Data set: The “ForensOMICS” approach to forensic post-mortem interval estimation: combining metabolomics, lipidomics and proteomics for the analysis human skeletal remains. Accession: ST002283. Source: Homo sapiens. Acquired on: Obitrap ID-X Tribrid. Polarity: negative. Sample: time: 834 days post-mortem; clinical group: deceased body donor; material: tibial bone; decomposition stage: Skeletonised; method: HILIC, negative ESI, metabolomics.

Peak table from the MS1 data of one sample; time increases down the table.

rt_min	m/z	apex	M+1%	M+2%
6.57	861.589	2.0e5	-	-
6.58	874.714	1.3e5	55	21
6.58	819.425	5.3e4	52	-
6.58	646.477	4.4e4	49	-
6.59	662.473	7.0e4	46	-
6.59	841.565	5.7e4	-	-
6.59	451.377	1.2e5	31	-
6.59	661.468	6.2e4	-	-
6.60	737.555	1.7e5	63	-
6.60	603.425	4.6e4	-	-
6.61	613.422	8.0e4	38	35
6.61	737.428	6.8e4	50	-
6.62	835.606	1.9e5	-	-
6.62	640.441	9.2e4	36	-
6.62	769.559	3.5e4	-	-
6.63	779.588	6.1e4	41	-
6.63	773.531	3.6e4	62	-
6.64	959.611	6.1e4	82	-
6.65	702.542	6.2e4	50	-
6.65	578.866	4.9e4	-	-
6.65	862.629	3.6e4	-	-
6.65	1141.978	3.4e4	-	-
6.66	775.949	4.9e4	91	-
6.66	852.594	3.4e4	58	-
6.68	605.335	5.1e4	-	-
6.69	625.465	6.0e4	30	-
6.69	756.476	2.0e5	42	15
6.69	561.450	8.4e4	50	-
6.69	521.456	8.4e4	44	-
6.69	762.942	4.5e4	-	-
6.69	729.505	4.4e4	46	-
6.70	739.534	1.8e5	61	15
6.70	824.463	8.0e4	49	-
6.70	892.451	4.5e4	57	-
6.70	594.443	4.2e4	-	-
6.71	802.557	4.6e4	-	-
6.72	660.530	6.5e4	-	-
6.72	730.328	5.1e4	-	-
6.73	714.505	1.1e5	51	-
6.73	711.521	6.4e4	-	-
